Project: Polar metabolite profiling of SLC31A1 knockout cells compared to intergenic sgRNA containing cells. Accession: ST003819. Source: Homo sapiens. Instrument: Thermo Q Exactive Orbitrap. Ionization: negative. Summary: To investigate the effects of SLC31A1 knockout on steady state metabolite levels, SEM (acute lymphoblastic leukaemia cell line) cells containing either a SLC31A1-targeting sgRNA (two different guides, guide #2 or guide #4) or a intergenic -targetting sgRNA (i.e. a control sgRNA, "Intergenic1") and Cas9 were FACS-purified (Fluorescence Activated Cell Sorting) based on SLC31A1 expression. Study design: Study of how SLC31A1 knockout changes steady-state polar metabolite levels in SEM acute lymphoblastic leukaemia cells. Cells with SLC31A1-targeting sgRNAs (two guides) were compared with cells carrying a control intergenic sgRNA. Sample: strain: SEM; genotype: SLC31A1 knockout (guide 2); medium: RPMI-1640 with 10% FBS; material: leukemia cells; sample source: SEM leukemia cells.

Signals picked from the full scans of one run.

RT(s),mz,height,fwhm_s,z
310,353.974,1.8e6,8,-
310,88.218,1.7e6,16,-
311,307.989,1.1e8,71,-
311,275.979,6.1e7,74,-
311,155.000,3.2e7,74,-
311,87.997,1.0e7,18,-
311,135.986,8.8e6,102,-
311,278.983,5.6e6,33,-
311,394.751,5.4e6,21,-
311,174.014,2.0e6,20,-
312,794.939,1.9e7,56,1
312,123.999,1.3e7,15,-
312,123.986,4.5e6,14,-
312,205.982,2.3e6,67,-
312,219.982,1.8e6,17,-
314,169.992,1.3e8,31,-
314,139.989,3.0e7,20,-
314,216.979,1.4e7,70,-
314,257.870,9.0e6,18,-
314,321.985,7.0e6,36,-
314,185.969,6.3e6,64,-
314,258.097,5.4e6,11,-
314,201.996,2.0e6,14,-
315,276.987,5.9e7,71,-
315,151.994,1.6e6,17,-
316,306.985,8.4e8,74,-
316,790.942,7.2e8,58,1
316,396.960,2.6e8,79,1
316,110.991,7.7e7,13,-
316,87.885,3.4e7,20,-
316,233.981,3.1e7,68,-
316,394.986,1.6e7,53,-
316,87.997,1.0e7,10,-
316,154.985,8.5e6,11,-
316,134.007,4.6e6,70,-
316,277.996,4.6e6,26,-
316,88.107,4.1e6,26,-
316,202.987,4.1e6,58,-
316,241.974,2.0e6,13,-
316,230.995,1.8e6,8,-
316,197.737,1.7e6,21,-
316,88.218,1.6e6,8,-
316,140.050,1.6e6,9,-
317,153.997,4.7e8,75,-
317,260.980,3.6e7,71,-
317,155.993,2.3e7,72,1
317,304.978,8.3e6,72,-
317,277.975,7.0e6,15,-
317,154.996,6.4e6,10,-
317,139.023,3.1e6,49,-
317,140.990,2.2e6,23,-
317,138.942,1.6e6,26,-
318,394.992,2.0e7,77,-
318,257.874,7.0e6,8,-
318,98.743,6.8e6,78,-
318,201.002,6.6e6,62,-
318,306.971,5.9e6,40,-
319,199.010,2.3e7,72,-
319,257.970,2.2e7,70,-
319,152.985,3.3e6,35,-
319,307.127,2.3e6,16,-
321,257.959,3.7e6,6,-
321,218.990,2.9e6,23,-
321,310.977,2.6e6,36,-
321,353.974,1.8e6,8,-
322,151.981,8.0e6,12,-
322,138.992,2.5e6,8,-
322,258.024,2.3e6,6,-
323,257.935,2.0e6,10,-
325,228.013,5.1e7,13,1
325,199.022,2.0e6,8,-
326,269.039,2.6e7,12,1
326,272.002,1.5e7,12,1
326,198.014,4.5e6,12,-
327,275.013,9.0e7,15,1
327,362.993,6.9e7,12,1
327,758.971,3.7e7,13,1
327,245.015,8.0e6,13,-
327,229.035,5.1e6,9,-
327,217.020,4.8e6,12,-
327,726.996,3.4e6,10,1
327,126.986,3.3e6,14,-
327,319.003,2.5e6,12,-
327,214.009,1.9e6,14,-
327,84.332,1.7e6,10,-
327,154.981,1.5e6,15,-
327,316.040,1.5e6,16,-
327,261.010,1.5e6,13,-
329,187.022,2.0e6,10,-
336,130.087,5.0e6,12,-
336,137.104,2.9e6,14,-
338,122.991,6.5e6,9,-
338,426.938,4.2e6,38,-
338,394.750,2.2e6,15,-
338,378.970,2.1e6,69,-
338,106.996,1.8e6,5,-
339,89.024,1.2e7,5,-
342,110.991,1.1e7,10,-
342,138.002,3.5e6,54,-
346,89.024,2.2e7,8,1
347,181.992,3.5e6,60,-
351,89.024,2.0e7,12,-
351,94.980,5.1e6,57,-
351,379.978,2.0e6,72,-
361,395.180,1.5e6,9,-
362,89.024,1.5e7,10,-
362,130.087,3.4e6,16,1
363,137.104,2.6e6,16,-
367,257.986,1.7e6,7,-
369,89.024,1.1e7,7,-
372,138.986,1.1e7,13,-
372,812.923,2.4e6,68,-
377,148.994,1.7e6,30,-
413,364.991,2.6e8,8,1
413,128.035,1.4e7,8,1
413,760.969,2.3e6,8,1
413,730.992,2.2e6,8,1
414,173.009,3.6e7,10,1
414,321.001,8.2e6,8,1
414,120.999,6.1e6,8,1
414,87.009,5.2e6,6,1
414,165.996,4.4e6,8,1
414,111.009,3.4e6,10,1
414,229.035,3.4e6,9,1
415,147.030,1.4e7,9,1
415,274.000,1.2e7,8,1
415,123.999,5.4e6,12,1
415,230.010,3.9e6,8,1
415,146.046,3.1e6,7,1
415,129.019,2.6e6,10,1
415,94.980,2.5e6,7,-
415,241.020,1.7e6,8,1
415,263.041,1.6e6,8,1
417,87.009,5.8e6,6,1
417,119.035,2.9e6,9,-
417,89.024,2.6e6,6,1
417,297.025,1.5e6,9,-
418,335.062,2.3e6,15,1
418,139.999,1.6e6,9,1
419,625.951,1.9e6,112,-
423,75.009,7.6e6,5,-
425,593.959,2.2e6,17,-
427,99.009,1.1e7,12,1
427,75.009,1.1e7,6,1
427,556.983,3.0e6,15,1
427,157.026,2.3e6,9,1
427,159.011,2.1e6,7,1
427,113.036,1.7e6,9,1
427,71.014,1.6e6,10,-
428,161.009,2.1e7,10,1
428,126.905,5.1e6,10,-
428,331.012,3.8e6,8,1
428,323.026,2.3e6,9,1
430,122.085,1.7e6,12,-
432,197.046,1.7e6,13,1
437,94.981,6.7e6,23,-
439,191.020,2.8e6,10,1
439,129.019,1.9e6,14,1
441,233.030,3.5e6,10,1
443,333.019,9.6e6,15,1
443,289.029,6.1e6,15,1
444,114.056,6.1e6,12,1
448,305.052,3.5e6,14,1
449,458.902,1.5e6,63,-
456,261.061,1.7e6,13,1
457,105.019,3.6e7,6,-
458,190.094,2.5e6,13,-
461,233.047,7.1e6,12,1
461,330.980,1.8e6,10,1
461,208.993,1.7e6,15,-
462,105.019,7.9e7,10,1
462,219.032,6.5e7,10,1
462,218.035,1.6e7,10,1
462,253.002,5.7e6,10,1
462,119.035,4.4e6,12,1
462,232.051,1.8e6,10,1
466,130.014,1.5e6,5,-
477,566.967,2.5e6,15,1
478,127.004,3.2e7,14,1
478,170.994,1.9e7,15,1
483,130.015,3.2e6,20,-
483,190.036,3.1e6,26,1
485,133.014,3.1e6,5,-
491,133.014,3.7e6,8,1
494,94.981,8.6e6,48,-
494,201.052,2.2e6,10,1
497,133.014,3.3e6,14,-
497,349.039,1.7e6,13,-
498,335.043,5.7e7,10,1
498,334.047,1.5e7,12,-
499,327.057,3.6e6,12,1
499,369.013,2.2e6,10,1
499,293.068,1.6e6,9,1
500,163.025,1.2e8,14,1
500,337.058,6.3e7,10,1
500,103.004,3.6e7,15,1
500,336.062,1.6e7,10,-
501,339.074,2.7e7,10,1
501,338.078,6.9e6,10,-
501,329.073,3.0e6,10,1
501,371.029,2.5e6,9,1
502,165.040,2.8e8,12,1
502,307.048,5.2e7,16,1
503,309.063,6.1e7,12,1
503,308.067,1.6e7,12,-
503,306.051,1.3e7,16,-
503,94.980,8.2e6,16,-
503,245.043,3.4e6,12,1
503,341.018,3.1e6,12,1
503,147.030,3.0e6,29,1
503,343.034,2.6e6,9,1
503,75.009,2.6e6,12,-
503,263.058,2.4e6,17,1
505,135.030,2.3e8,13,1
506,279.053,7.7e7,12,1
506,278.056,1.9e7,13,-
506,313.023,3.1e6,9,1
510,320.998,2.2e6,14,-
512,242.067,5.7e6,10,1
513,101.024,1.9e6,5,-
514,96.970,4.8e6,7,1
515,133.014,6.4e6,6,1
516,293.051,2.3e6,22,1
517,145.014,1.2e7,15,-
517,101.024,6.2e6,9,1
517,363.038,4.9e6,14,1
518,269.014,2.2e6,10,-
518,266.998,2.0e6,9,-
518,239.004,2.0e6,12,-
518,279.072,1.8e6,10,1
518,235.046,1.5e6,12,-
520,190.036,7.5e6,8,1
520,96.970,5.4e6,10,-
520,85.029,4.0e6,8,1
521,129.019,4.7e7,10,1
521,191.020,2.4e7,12,1
521,383.047,3.4e6,9,1
521,208.935,3.4e6,9,-
521,391.033,3.0e6,9,1
521,99.009,1.7e6,10,1
522,98.967,2.4e6,16,-
522,219.051,2.1e6,16,1
524,365.053,2.8e6,16,1
524,138.020,2.7e6,5,1
524,586.993,1.9e6,9,1
525,213.982,2.8e6,25,-
529,231.051,4.2e6,10,1
532,161.009,6.4e6,17,1
532,163.073,1.6e6,12,-
534,94.981,9.0e6,16,-
534,87.009,6.2e6,18,1
534,309.063,5.3e6,18,1
534,337.058,4.9e6,21,1
537,353.054,2.7e6,18,-
537,165.032,1.7e6,12,-
537,130.051,1.5e6,10,-
537,272.089,1.5e6,33,1
538,369.085,1.8e6,10,1
539,331.072,1.0e7,37,1
539,195.051,4.6e6,10,1
540,165.040,3.8e8,12,1
540,339.074,2.1e8,12,1
540,338.078,5.0e7,12,-
540,373.045,3.2e6,9,1
542,331.087,3.3e6,13,-
542,353.070,2.7e6,14,1
543,168.012,2.0e6,12,-
555,94.981,1.0e7,18,-
555,115.004,8.0e6,12,1
558,106.996,1.9e6,37,-
559,145.062,1.3e7,9,1
560,94.980,1.2e7,5,-
561,133.014,1.7e6,7,-
562,217.035,4.2e6,10,1
565,94.981,1.3e7,19,-
565,124.007,1.2e7,12,1
567,101.024,1.6e6,19,-
567,145.014,1.6e6,32,-
568,131.046,1.7e6,10,1
570,323.062,4.4e6,13,1
572,133.014,2.0e6,16,1
573,188.057,4.9e6,9,1
579,133.014,1.7e6,7,-
582,277.056,2.8e6,42,-
582,182.010,2.8e6,16,1
582,229.976,1.6e6,14,1
588,214.049,1.8e6,9,1
590,96.970,3.3e6,9,-
590,244.059,1.8e6,14,1
590,102.056,1.7e6,9,-
591,146.046,8.3e7,9,1
591,128.035,2.1e7,10,1
591,182.059,3.7e6,13,1
591,152.060,2.1e6,9,-
591,409.099,1.8e6,39,1
594,174.041,3.3e7,9,1
594,130.051,1.9e6,9,1
599,247.046,1.9e6,37,1
601,155.993,2.0e6,131,-
601,137.041,1.8e6,10,-
603,503.054,1.9e7,13,1
603,304.061,4.5e6,13,1
603,135.030,2.0e6,10,-
604,506.058,2.8e6,12,1
605,75.009,6.7e6,10,1
606,171.006,1.3e7,10,1
606,426.022,3.6e6,12,1
606,363.034,2.7e6,8,1
612,164.057,3.6e6,16,1
612,106.996,2.6e6,100,-
619,117.019,8.0e6,8,1
619,606.075,2.7e6,13,1
619,135.030,2.0e6,10,-
620,147.030,2.2e7,26,1
620,217.035,2.8e6,12,1
621,277.943,1.7e7,19,1
624,87.009,5.1e6,9,-
628,209.030,6.1e6,15,1
628,401.057,3.7e6,13,1
628,383.047,2.9e6,14,1
629,191.020,2.1e7,17,1
629,129.019,1.5e7,24,1
629,409.043,7.8e6,12,1
629,391.033,4.2e6,10,1
629,427.054,4.1e6,12,1
629,419.068,2.0e6,13,1
629,408.047,2.0e6,10,-
631,87.009,6.1e6,8,1
631,99.009,1.5e6,16,1
632,111.009,3.1e6,13,1
632,135.030,2.8e6,23,-
634,145.014,6.8e6,12,1
634,101.024,4.1e6,14,1
635,75.009,1.1e7,9,1
635,407.028,6.9e6,13,1
635,425.038,6.3e6,12,1
635,406.031,1.7e6,13,-
635,424.042,1.6e6,13,-
636,423.022,6.7e6,9,1
636,422.026,1.7e6,9,-
638,163.025,1.6e7,13,1
638,207.015,1.5e7,13,1
638,415.037,1.9e6,9,1
642,103.004,1.6e6,5,-
646,105.019,2.3e7,5,-
646,245.971,7.5e6,12,1
647,94.981,1.0e7,86,-
647,377.017,3.1e6,15,1
648,395.028,3.4e6,15,1
652,177.004,1.2e7,19,1
653,105.019,6.3e7,7,1
653,363.002,6.3e7,10,1
653,168.991,3.1e6,10,-
653,396.972,2.9e6,12,1
653,355.016,1.6e6,19,1
653,347.002,1.5e6,10,1
654,362.005,1.6e7,10,-
654,115.004,5.2e6,8,1
654,247.027,1.7e6,10,1
655,133.014,5.6e7,9,1
655,179.056,1.5e7,10,1
655,319.012,1.1e7,9,1
655,318.015,2.7e6,9,-
655,291.016,1.7e6,14,1
656,365.053,1.9e6,9,1
656,349.022,1.5e6,22,1
659,115.004,4.9e6,9,-
660,505.988,1.2e7,13,1
660,527.957,3.2e6,14,1
662,75.009,1.9e6,15,-
663,229.035,1.5e6,10,1
664,106.996,3.0e6,16,-
666,247.046,1.8e6,9,1
668,217.035,1.9e6,12,1
669,75.009,2.7e6,10,-
670,393.012,1.9e7,19,1
670,392.016,4.9e6,20,-
671,565.049,1.8e6,13,1
675,135.030,9.0e7,16,1
675,423.023,6.3e7,12,1
675,207.015,2.1e7,16,1
675,422.026,1.6e7,12,-
683,105.019,2.4e7,12,-
686,132.030,1.1e7,10,1
686,175.036,9.7e6,10,1
695,261.948,4.9e6,19,1
699,118.999,1.3e7,11,1
699,105.019,2.8e6,20,-
700,335.043,2.2e6,16,1
702,149.009,5.8e6,9,1
702,201.004,4.9e6,12,1
702,155.993,2.1e6,35,-
704,245.030,2.2e7,13,1
713,313.004,6.1e6,11,1
713,390.981,2.9e6,9,1
713,312.008,1.6e6,11,-
714,88.988,8.9e6,4,-
714,165.041,7.2e6,11,1
714,209.030,3.5e6,11,1
714,282.993,2.4e6,11,1
